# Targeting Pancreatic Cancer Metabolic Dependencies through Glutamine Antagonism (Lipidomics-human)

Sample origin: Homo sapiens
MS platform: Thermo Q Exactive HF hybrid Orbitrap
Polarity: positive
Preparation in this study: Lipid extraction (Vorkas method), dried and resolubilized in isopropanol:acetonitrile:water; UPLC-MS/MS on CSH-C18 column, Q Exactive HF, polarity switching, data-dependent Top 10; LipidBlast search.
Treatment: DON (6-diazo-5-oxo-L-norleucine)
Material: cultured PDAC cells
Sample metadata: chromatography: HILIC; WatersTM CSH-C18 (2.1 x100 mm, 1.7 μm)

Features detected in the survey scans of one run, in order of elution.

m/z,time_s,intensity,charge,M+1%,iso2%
77.7464,704,1.1e5,-,-,-
77.7455,704,9.3e4,-,-,-
513.1383,704,8.7e4,-,-,-
77.7476,704,7.2e4,-,-,-
121.4768,704,5.7e4,-,-,-
491.1560,704,5.3e4,-,-,-
176.0132,704,4.8e4,-,-,-
121.5083,704,4.6e4,-,-,-
344.2270,704,4.0e4,-,-,-
134.0167,704,4.0e4,-,-,-
279.0929,704,3.9e4,-,-,-
123.0158,704,3.8e4,-,-,-
143.0397,704,3.1e4,-,-,-
71.0729,704,2.9e4,-,-,-
105.9540,704,2.7e4,-,-,-
183.4818,705,1.7e5,1,19,-
184.6677,705,1.5e5,-,-,-
77.7332,705,1.4e5,-,-,-
166.0647,705,9.0e4,-,-,-
381.1023,705,7.2e4,-,-,-
69.0343,705,6.0e4,-,-,-
261.9734,705,4.9e4,-,-,-
77.7725,705,4.5e4,-,-,-
172.1161,705,4.5e4,-,-,-
171.9595,705,4.2e4,-,-,-
569.1871,705,3.8e4,-,-,-
235.9127,705,3.3e4,-,-,-
121.5823,705,2.9e4,-,-,-
121.5144,707,2.0e5,-,-,-
395.1601,707,1.4e5,-,-,-
100.0761,707,1.2e5,-,-,-
166.0462,707,6.9e4,-,-,-
80.9740,707,6.6e4,-,-,-
102.0918,707,5.3e4,-,-,-
214.0991,707,4.8e4,-,-,-
389.1204,707,4.8e4,-,-,-
304.0730,707,4.6e4,-,-,-
177.0331,707,4.6e4,-,-,-
98.0605,707,4.5e4,-,-,-
137.9839,707,3.5e4,-,-,-
168.0426,707,2.3e4,-,-,-
109.1015,707,2.3e4,-,-,-
263.0496,708,1.3e5,-,-,-
101.0602,708,1.2e5,-,-,-
183.4843,708,1.1e5,-,-,-
166.0267,708,1.0e5,-,-,-
427.1053,708,8.7e4,-,-,-
184.6655,708,8.5e4,-,-,-
274.0682,708,7.2e4,-,-,-
202.9774,708,4.3e4,-,-,-
216.2263,708,4.1e4,-,-,-
233.0768,708,4.1e4,-,-,-
207.1237,708,3.3e4,-,-,-
183.6620,708,3.3e4,-,-,-
183.3110,708,2.5e4,-,-,-
121.5166,709,1.9e5,-,-,-
121.5384,709,8.9e4,-,-,-
310.1125,709,6.9e4,-,-,-
281.0570,709,5.7e4,-,-,-
330.0599,709,4.9e4,-,-,-
240.0306,709,3.9e4,-,-,-
529.1027,709,3.6e4,-,-,-
82.0145,710,1.7e5,-,-,-
265.0791,710,1.1e5,-,-,-
187.0810,710,8.5e4,-,-,-
77.7661,710,7.4e4,-,-,-
486.1524,710,4.2e4,-,-,-
485.8018,710,4.2e4,-,-,-
168.0690,710,3.8e4,-,-,-
319.0443,710,3.7e4,-,-,-
236.9845,710,2.4e4,-,-,-
92.0470,712,1.1e5,-,-,-
485.9759,712,8.4e4,-,-,-
77.7331,712,8.4e4,-,-,-
184.1063,712,7.6e4,-,-,-
184.2505,712,3.6e4,-,-,-
103.0870,712,3.1e4,-,-,-
284.0322,713,1.1e5,-,-,-
213.0180,713,1.0e5,-,-,-
155.9820,713,6.1e4,-,-,-
254.0445,713,5.9e4,-,-,-
479.0741,713,5.2e4,-,-,-
262.1263,713,4.8e4,-,-,-
198.0631,713,4.6e4,-,-,-
339.0794,713,4.0e4,-,-,-
235.0000,713,3.5e4,-,-,-
77.0282,713,3.4e4,-,-,-
113.1157,713,3.2e4,-,-,-
177.0509,713,2.8e4,-,-,-
93.4796,713,2.5e4,-,-,-
74.0244,714,1.4e5,-,-,-
121.4940,714,9.3e4,-,-,-
470.1428,714,8.2e4,-,-,-
203.2748,714,5.6e4,-,-,-
355.0570,714,5.1e4,-,-,-
100.0247,714,4.0e4,-,-,-
305.0292,714,3.3e4,-,-,-
285.1185,714,3.3e4,-,-,-
83.0152,714,2.9e4,-,-,-
198.1235,714,2.8e4,-,-,-
121.4693,716,1.4e5,-,-,-
227.1135,716,6.5e4,-,-,-
178.0085,716,5.1e4,-,-,-
217.0661,716,4.6e4,-,-,-
183.8976,716,4.0e4,-,-,-
115.1233,716,3.7e4,-,-,-
143.0108,716,3.5e4,-,-,-
292.1022,716,3.0e4,-,-,-
160.1809,716,2.9e4,-,-,-
177.1123,716,2.5e4,-,-,-
121.0449,716,2.4e4,-,-,-
180.0618,717,1.3e5,-,-,-
307.9951,717,6.6e4,-,-,-
199.0756,717,4.0e4,-,-,-
195.0026,717,3.5e4,-,-,-
244.1655,717,3.0e4,-,-,-
121.4272,717,3.0e4,-,-,-
387.0469,717,2.7e4,-,-,-
261.9752,717,2.5e4,-,-,-
198.0526,718,9.4e4,-,-,-
212.0393,718,7.0e4,-,-,-
182.0599,718,3.2e4,-,-,-
421.1099,718,2.9e4,-,-,-
155.0128,718,2.8e4,-,-,-
173.0208,718,2.5e4,-,-,-
79.0438,720,1.4e5,-,-,-
238.0450,720,1.4e5,-,-,-
111.0556,720,8.5e4,-,-,-
254.0183,720,2.9e4,-,-,-
105.9540,720,2.7e4,-,-,-
155.1542,720,2.6e4,-,-,-
196.0391,721,1.1e5,-,-,-
204.2201,721,5.3e4,-,-,-
162.0220,721,3.5e4,-,-,-
157.0284,721,2.5e4,-,-,-
128.0319,721,2.3e4,-,-,-
97.0288,723,1.8e5,-,-,-
110.0511,723,1.1e5,-,-,-
77.7447,723,8.5e4,-,-,-
367.1637,723,4.6e4,-,-,-
203.2756,723,4.5e4,-,-,-
169.0458,723,4.1e4,-,-,-
277.0341,723,3.2e4,-,-,-
82.0529,723,3.2e4,-,-,-
185.1396,723,3.2e4,-,-,-
89.0433,723,3.0e4,-,-,-
178.0586,724,1.9e5,-,-,-
365.1045,724,1.3e5,1,17,-
187.0699,724,1.1e5,-,-,-
185.0232,724,6.3e4,-,-,-
126.0662,724,2.8e4,-,-,-
157.1152,724,2.7e4,-,-,-
220.0056,724,2.6e4,-,-,-
451.0795,724,2.4e4,-,-,-
121.4688,725,1.0e5,-,-,-
226.0497,725,5.6e4,-,-,-
489.1135,725,5.1e4,-,-,-
497.1463,725,5.0e4,-,-,-
100.0239,725,3.4e4,-,-,-
442.0695,725,2.9e4,-,-,-
234.0968,725,2.3e4,-,-,-
225.0158,725,2.3e4,-,-,-
165.0495,726,1.7e5,-,-,-
121.5141,726,1.2e5,-,-,-
100.0560,726,8.0e4,-,-,-
82.0530,726,5.7e4,-,-,-
139.0554,726,4.7e4,-,-,-
264.0474,726,4.0e4,-,-,-
86.0648,726,3.3e4,-,-,-
210.0723,726,3.3e4,-,-,-
485.7966,726,3.1e4,-,-,-
195.0055,726,2.9e4,-,-,-
235.9127,726,2.8e4,-,-,-
89.0604,726,2.6e4,-,-,-
156.5398,726,2.6e4,-,-,-
300.2011,726,2.5e4,-,-,-
112.0872,728,9.4e4,-,-,-
325.0422,728,9.2e4,-,-,-
420.1005,728,8.9e4,-,-,-
252.1074,728,3.3e4,-,-,-
150.0137,728,2.7e4,-,-,-
216.0145,728,2.7e4,-,-,-
88.0605,728,2.6e4,-,-,-
520.1060,728,2.3e4,-,-,-
102.0717,729,8.9e4,-,-,-
111.0686,729,7.7e4,-,-,-
185.0236,729,5.9e4,-,-,-
458.0470,729,5.9e4,-,-,-
230.0424,729,5.8e4,-,-,-
138.0550,729,4.2e4,-,-,-
608.0880,729,3.6e4,-,-,-
145.0608,729,3.5e4,-,-,-
194.0325,729,2.7e4,-,-,-
139.0499,729,2.7e4,-,-,-
213.0158,730,1.4e5,-,-,-
77.7674,730,8.4e4,-,-,-
360.1157,730,7.7e4,-,-,-
204.0866,730,5.9e4,-,-,-
167.0923,730,5.3e4,-,-,-
117.0824,730,5.3e4,-,-,-
118.1022,730,5.0e4,-,-,-
287.0635,730,5.0e4,-,-,-
125.0712,730,4.9e4,-,-,-
121.5375,730,4.8e4,-,-,-
77.7335,730,4.2e4,-,-,-
166.0975,730,4.1e4,-,-,-
667.0549,730,3.8e4,-,-,-
98.0322,730,3.7e4,-,-,-
298.0511,730,3.2e4,-,-,-
156.5403,730,3.1e4,-,-,-
147.1686,730,2.8e4,-,-,-
85.0893,730,2.6e4,-,-,-
288.1187,730,2.4e4,-,-,-
89.0685,732,1.7e5,-,-,-
81.0455,732,9.9e4,-,-,-
121.5160,732,8.9e4,-,-,-
393.0351,732,6.7e4,-,-,-
217.0818,732,5.5e4,-,-,-
77.7785,732,4.9e4,-,-,-
103.0506,732,4.7e4,-,-,-
526.0934,732,3.0e4,-,-,-
155.6150,732,2.9e4,-,-,-
85.0403,732,2.7e4,-,-,-
651.0922,732,2.6e4,-,-,-
159.0765,733,1.7e5,-,-,-
117.0761,733,9.2e4,-,-,-
394.0313,733,8.6e4,-,-,-
629.1088,733,6.3e4,1,25,-
77.7332,733,4.1e4,-,-,-
121.4954,733,3.8e4,-,-,-
113.0712,733,3.0e4,-,-,-
176.1032,734,1.5e5,-,-,-
111.0556,734,1.5e5,-,-,-
337.0276,734,8.2e4,-,-,-
332.0848,734,6.0e4,-,-,-
165.0707,734,4.8e4,-,-,-
114.0552,734,4.1e4,-,-,-
415.0173,734,4.1e4,-,-,-
158.0834,734,3.9e4,-,-,-
276.1189,734,3.6e4,-,-,-
121.4499,734,3.2e4,-,-,-
99.0558,734,3.2e4,-,-,-
353.0141,734,2.9e4,-,-,-
109.0764,734,2.8e4,-,-,-
199.0713,734,2.8e4,-,-,-
480.0296,734,2.5e4,-,-,-
311.0900,734,2.5e4,-,-,-
158.1540,735,1.9e5,-,-,-
353.0051,735,1.6e5,1,11,-
121.4715,735,8.7e4,-,-,-
130.1341,735,7.5e4,-,-,-
77.7672,735,7.5e4,-,-,-
314.9571,735,7.4e4,-,-,-
96.0449,735,5.5e4,-,-,-
378.0538,735,4.8e4,-,-,-
260.0527,735,4.3e4,-,-,-
165.9825,735,4.3e4,-,-,-
109.1016,735,2.3e4,-,-,-
121.5169,737,7.9e4,-,-,-
77.7457,737,6.5e4,-,-,-
77.7792,737,4.7e4,-,-,-
121.4742,737,4.5e4,-,-,-
77.7344,737,4.3e4,-,-,-
160.0966,737,2.9e4,-,-,-
121.4727,738,7.2e4,-,-,-
359.0216,738,4.5e4,-,-,-
359.0095,738,3.3e4,-,-,-
428.0358,738,3.1e4,-,-,-
121.5386,738,2.7e4,-,-,-
143.1179,738,2.7e4,-,-,-
615.1534,738,2.5e4,-,-,-
339.3445,738,2.3e4,-,-,-
184.0291,739,2.0e5,-,-,-
324.0586,739,6.6e4,-,-,-
338.0431,739,5.9e4,-,-,-
77.7450,739,5.9e4,-,-,-
246.1557,739,5.4e4,-,-,-
358.1211,739,5.3e4,-,-,-
118.1031,739,3.2e4,-,-,-
360.1493,739,3.1e4,-,-,-
101.1078,739,2.9e4,-,-,-
87.0528,739,2.3e4,-,-,-
165.1272,740,1.1e5,-,-,-
165.0500,740,1.1e5,-,-,-
110.0930,740,9.1e4,-,-,-
110.0511,740,9.1e4,-,-,-
315.1617,740,4.9e4,-,-,-
336.1393,740,3.7e4,-,-,-
118.0566,740,3.5e4,-,-,-
250.0929,740,3.3e4,-,-,-
123.0657,740,2.8e4,-,-,-
166.0866,740,2.8e4,-,-,-
168.0690,740,2.7e4,-,-,-
100.0248,742,4.8e4,-,-,-
388.1806,742,2.3e4,-,-,-
293.0839,743,3.0e4,-,-,-
231.0975,745,1.3e5,1,11,-
374.9868,745,5.1e4,-,-,-
143.1181,745,3.3e4,-,-,-
160.0971,745,3.2e4,-,-,-
191.0663,745,2.6e4,-,-,-
185.0707,745,2.3e4,-,-,-
118.0666,747,3.0e4,-,-,-
218.1498,748,4.5e4,-,-,-
121.4949,748,3.6e4,-,-,-
123.0649,748,3.4e4,-,-,-
870.7503,748,3.2e4,-,-,-
82.0145,749,1.7e5,-,-,-
111.0557,749,1.6e5,-,-,-
192.0326,751,1.0e5,-,-,-
123.0159,751,3.3e4,-,-,-
97.9743,751,2.7e4,-,-,-
116.0638,753,4.4e4,-,-,-
870.0370,756,9.0e4,1,20,-
870.6086,756,4.5e4,-,-,-
146.0272,756,3.9e4,-,-,-
869.6079,756,3.6e4,-,-,-
121.4714,756,2.9e4,-,-,-
108.0561,757,1.3e5,-,-,-
870.4660,757,6.0e4,-,-,-
110.0513,757,2.8e4,-,-,-
121.5159,757,2.6e4,-,-,-
156.0423,760,7.5e4,-,-,-
870.1791,760,7.5e4,-,-,-
184.0292,760,4.1e4,-,-,-
165.0505,760,3.2e4,-,-,-
123.0165,760,2.9e4,-,-,-
761.4086,761,3.5e4,-,-,-
138.9883,761,2.8e4,-,-,-
870.3224,763,7.9e4,-,-,-
116.1185,763,5.2e4,-,-,-
761.6575,763,2.5e4,-,-,-
761.7821,764,3.4e4,-,-,-
139.0482,764,2.8e4,-,-,-
869.8944,766,7.7e4,-,-,-
869.7503,766,6.0e4,-,-,-
158.1289,768,1.6e5,1,4,-
212.1515,768,4.0e4,-,-,-
761.5339,768,3.3e4,-,-,-
123.0655,768,3.2e4,-,-,-
324.0586,770,8.9e4,-,-,-
121.5141,770,2.5e4,-,-,-
77.7438,770,2.4e4,-,-,-
156.0420,772,4.7e4,-,-,-
162.9293,775,4.8e4,-,-,-
357.0549,775,2.3e4,-,-,-
171.9595,778,1.9e5,-,-,-
122.0066,778,5.6e4,-,-,-
761.2822,778,4.0e4,-,-,-
304.9364,778,2.6e4,-,-,-
121.5152,779,3.0e4,-,-,-
100.0249,781,7.3e4,-,-,-
170.9256,781,2.5e4,-,-,-
77.7666,781,2.5e4,-,-,-
77.7438,781,2.4e4,-,-,-
124.0437,782,7.7e4,-,-,-
195.9746,782,6.4e4,-,-,-
141.1388,782,2.3e4,-,-,-
197.0086,784,1.7e5,-,-,-
212.9859,784,5.3e4,-,-,-
123.0659,784,2.7e4,-,-,-
139.0483,784,2.4e4,-,-,-
154.9481,786,2.5e4,-,-,-
155.9822,788,1.5e5,-,-,-
130.9331,788,1.2e5,-,-,-
121.4704,788,3.0e4,-,-,-
761.1582,788,2.4e4,-,-,-
82.0145,791,1.8e5,1,10,-
123.0160,791,3.0e4,-,-,-
279.6858,792,5.3e4,2,28,-
121.5141,792,2.9e4,-,-,-
258.1101,793,2.0e5,-,-,-
106.0504,793,2.0e5,-,-,-
90.0556,793,1.9e5,-,-,-
102.0555,793,1.0e5,-,-,-
163.1332,793,9.8e4,-,-,-
74.0609,793,7.0e4,-,-,-
129.0661,793,5.9e4,-,-,-
170.1654,793,5.8e4,-,-,-
382.3155,793,5.0e4,-,-,-
138.9884,793,3.5e4,-,-,-
73.0769,793,3.4e4,-,-,-
70.0660,793,3.1e4,-,-,-
97.9744,793,2.9e4,-,-,-
94.0658,796,1.1e5,-,-,-
85.0768,796,8.5e4,-,-,-
74.0721,796,7.5e4,-,-,-
168.0690,796,2.7e4,-,-,-
172.1163,796,2.5e4,-,-,-
162.9294,796,2.3e4,-,-,-
212.1520,798,4.0e4,-,-,-
205.0820,798,3.2e4,-,-,-
88.0223,799,3.3e4,-,-,-
85.0894,799,2.7e4,-,-,-
84.0815,800,1.4e5,-,-,-
422.0351,800,1.3e5,-,-,-
250.0509,800,1.3e5,-,-,-
584.0879,800,1.2e5,1,15,-
203.1706,800,4.2e4,-,-,-
127.1232,800,3.5e4,-,-,-
